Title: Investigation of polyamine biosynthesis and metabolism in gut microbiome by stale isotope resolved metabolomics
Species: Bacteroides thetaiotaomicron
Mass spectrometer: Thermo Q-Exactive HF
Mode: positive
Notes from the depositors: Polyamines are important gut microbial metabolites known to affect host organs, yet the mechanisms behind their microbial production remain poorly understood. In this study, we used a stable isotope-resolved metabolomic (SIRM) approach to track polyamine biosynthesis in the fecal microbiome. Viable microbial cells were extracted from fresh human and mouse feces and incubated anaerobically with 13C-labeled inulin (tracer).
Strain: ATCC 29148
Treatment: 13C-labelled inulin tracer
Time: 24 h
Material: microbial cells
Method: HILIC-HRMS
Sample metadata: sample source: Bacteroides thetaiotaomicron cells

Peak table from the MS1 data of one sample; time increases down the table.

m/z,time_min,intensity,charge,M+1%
155.0925,6.09,5.4e5,-,-
336.2276,6.09,4.5e5,-,-
149.9317,6.09,3.3e5,-,-
258.1809,6.09,3.2e5,-,-
61.0116,6.10,3.3e5,-,-
113.0541,6.10,3.2e5,-,-
132.0970,6.11,7.6e5,-,-
127.0727,6.11,4.7e5,-,-
102.1280,6.12,2.5e6,-,-
121.0318,6.12,4.0e5,-,-
223.0934,6.12,3.9e5,-,-
226.0951,6.12,2.2e5,-,-
275.1345,6.13,4.3e5,-,-
229.2353,6.13,3.0e5,-,-
132.0168,6.14,2.8e5,-,-
72.0814,6.17,1.3e6,-,-
150.0526,6.17,4.9e5,-,-
212.1038,6.20,1.4e6,-,-
154.0722,6.20,1.0e6,-,-
230.2477,6.20,7.7e5,-,-
326.1818,6.20,3.7e5,-,-
568.2715,6.20,3.2e5,-,-
214.1265,6.20,2.3e5,-,-
72.0814,6.21,1.8e6,-,-
241.1544,6.21,2.7e5,-,-
132.0972,6.23,3.9e5,-,-
118.0803,6.23,2.3e5,-,-
102.1280,6.24,3.0e6,-,-
288.1075,6.24,2.8e5,-,-
169.0970,6.24,2.7e5,-,-
182.0923,6.26,2.7e5,-,-
289.1391,6.27,6.3e5,-,-
118.0813,6.27,2.5e5,-,-
89.0714,6.27,2.4e5,-,-
213.1231,6.28,2.0e6,-,-
266.1244,6.28,1.7e6,1,11
187.1075,6.28,1.0e6,-,-
192.0865,6.28,4.5e5,-,-
316.1401,6.28,3.6e5,-,-
391.2836,6.28,3.6e5,-,-
140.0341,6.28,3.4e5,-,-
113.1075,6.28,2.9e5,-,-
149.0233,6.28,2.8e5,-,-
145.0783,6.28,2.7e5,-,-
341.1815,6.28,2.7e5,-,-
260.1238,6.29,1.4e6,-,-
175.0865,6.29,1.3e6,-,-
114.0915,6.29,9.6e5,-,-
205.0856,6.29,9.0e5,-,-
279.1588,6.29,7.7e5,1,20
300.1438,6.29,6.5e5,-,-
205.2643,6.29,4.8e5,-,-
107.0705,6.29,3.5e5,-,-
204.9321,6.29,2.8e5,-,-
190.0861,6.29,2.7e5,-,-
414.2706,6.29,2.6e5,-,-
227.0787,6.29,2.4e5,-,-
239.1497,6.29,2.4e5,-,-
252.1088,6.30,1.6e6,-,-
219.0763,6.30,1.4e6,-,-
118.0653,6.30,5.6e5,-,-
144.0807,6.30,4.8e5,-,-
383.3990,6.30,4.8e5,-,-
366.3727,6.30,4.0e5,1,35
228.1956,6.30,2.7e5,-,-
196.1205,6.30,2.5e5,-,-
284.6395,6.30,2.3e5,-,-
358.3675,6.30,2.2e5,-,-
201.0658,6.31,3.3e5,-,-
191.0814,6.32,4.8e5,-,-
164.1362,6.32,4.0e5,-,-
206.0945,6.33,9.0e5,-,-
218.0922,6.33,8.6e5,-,-
205.1060,6.33,7.0e5,-,-
207.1037,6.33,6.8e5,-,-
486.1812,6.33,3.9e5,-,-
221.0918,6.34,2.4e6,-,-
146.0599,6.34,1.1e6,-,-
203.0812,6.34,3.2e5,-,-
357.2491,6.34,2.9e5,-,-
525.3390,6.35,2.1e6,1,28
130.0651,6.35,6.4e5,1,18
203.1391,6.35,3.3e5,-,-
353.1914,6.35,2.4e5,-,-
158.0838,6.36,6.5e5,-,-
132.0808,6.36,5.5e5,-,-
391.2332,6.36,5.2e5,-,-
204.8939,6.36,2.9e5,-,-
258.1098,6.37,2.8e6,-,-
263.1731,6.37,2.1e6,2,35
542.4309,6.37,1.5e6,1,36
212.1391,6.37,1.0e6,1,18
157.0759,6.37,1.0e6,-,-
172.0715,6.37,1.0e6,-,-
206.0945,6.37,9.1e5,-,-
84.0813,6.37,6.5e5,-,-
426.1864,6.37,5.3e5,-,-
160.0756,6.37,3.5e5,-,-
341.2181,6.37,3.2e5,-,-
304.8735,6.37,3.1e5,-,-
185.1283,6.37,3.0e5,-,-
234.0871,6.37,2.9e5,-,-
337.3290,6.37,2.8e5,-,-
120.0657,6.37,2.6e5,-,-
346.1543,6.37,2.4e5,-,-
170.0599,6.37,2.3e5,-,-
333.1916,6.38,3.6e5,-,-
157.0970,6.38,2.9e5,-,-
334.3099,6.38,2.4e5,-,-
194.0809,6.38,2.3e5,-,-
115.0868,6.40,8.9e5,-,-
117.0579,6.40,2.6e5,-,-
130.1590,6.41,6.7e5,-,-
172.1079,6.41,3.0e5,-,-
118.0813,6.41,2.8e5,-,-
145.0785,6.42,5.6e5,-,-
205.2642,6.42,5.0e5,-,-
204.9275,6.42,2.9e5,-,-
118.1594,6.42,2.8e5,-,-
155.0450,6.43,4.0e5,-,-
221.6420,6.43,3.2e5,-,-
466.4363,6.43,3.0e5,1,38
396.3943,6.43,3.0e5,-,-
356.3713,6.44,3.1e5,-,-
126.0550,6.44,2.7e5,-,-
118.0816,6.46,4.1e5,-,-
86.0969,6.47,1.9e6,-,-
139.0582,6.47,8.2e5,-,-
130.1056,6.47,6.3e5,-,-
237.0867,6.47,4.8e5,-,-
278.1231,6.47,4.4e5,-,-
222.0970,6.48,1.9e6,-,-
204.0865,6.48,1.8e6,-,-
310.3100,6.48,6.2e5,-,-
186.0760,6.48,3.6e5,-,-
675.6751,6.49,2.6e5,1,51
214.0906,6.50,3.6e5,-,-
279.1465,6.52,3.6e5,-,-
60.0563,6.54,3.0e5,-,-
362.7082,6.55,4.6e5,-,-
199.0712,6.55,3.5e5,-,-
339.1759,6.56,8.0e5,1,16
223.6250,6.57,2.6e6,2,25
446.2427,6.58,2.3e6,1,26
216.0978,6.58,1.8e6,1,9
114.0915,6.58,1.0e6,-,-
336.3256,6.58,8.4e5,-,-
118.0815,6.58,5.1e5,-,-
270.1194,6.58,3.4e5,-,-
628.3119,6.59,4.5e5,-,-
118.0817,6.62,5.5e5,-,-
100.0509,6.62,3.1e5,-,-
455.2243,6.63,6.5e5,-,-
340.3478,6.63,6.4e5,-,-
239.1387,6.63,5.9e5,-,-
259.1286,6.63,5.3e5,-,-
205.0823,6.63,4.4e5,-,-
118.1595,6.64,4.8e5,-,-
134.0811,6.64,4.5e5,-,-
327.6915,6.64,2.4e5,-,-
228.1159,6.65,8.0e5,-,-
277.1400,6.65,4.9e5,-,-
114.0915,6.66,8.8e5,-,-
190.1072,6.66,6.6e5,-,-
416.2863,6.66,5.7e5,-,-
358.1716,6.67,1.2e6,-,-
294.1810,6.67,1.2e6,-,-
322.1869,6.67,7.9e5,-,-
327.1899,6.67,6.4e5,-,-
571.2651,6.67,4.8e5,-,-
227.1388,6.67,4.3e5,-,-
259.1131,6.67,3.0e5,-,-
117.9974,6.69,3.7e5,-,-
195.1127,6.69,3.3e5,-,-
159.0763,6.70,1.0e6,-,-
505.7302,6.70,2.6e5,-,-
180.1236,6.70,2.6e5,-,-
118.0813,6.73,7.8e5,-,-
542.7902,6.73,2.5e5,-,-
130.0863,6.74,3.1e6,-,-
118.0122,6.74,5.8e5,-,-
114.0915,6.76,7.1e5,-,-
119.0834,6.76,5.5e5,-,-
359.2395,6.76,3.5e5,-,-
241.6576,6.78,2.5e5,-,-
102.1280,6.79,2.9e6,-,-
343.1608,6.79,2.3e6,1,15
230.6203,6.79,2.0e6,2,20
112.0507,6.79,1.7e6,-,-
243.1086,6.79,1.2e6,-,-
344.1337,6.79,7.4e5,1,21
119.0833,6.79,7.0e5,-,-
227.6545,6.79,6.2e5,2,24
193.1313,6.79,4.4e5,-,-
457.4264,6.79,2.7e5,-,-
399.2345,6.79,2.7e5,-,-
118.0814,6.80,1.4e6,-,-
118.1592,6.80,9.6e5,-,-
118.0956,6.81,2.3e5,-,-
117.9976,6.82,6.7e5,-,-
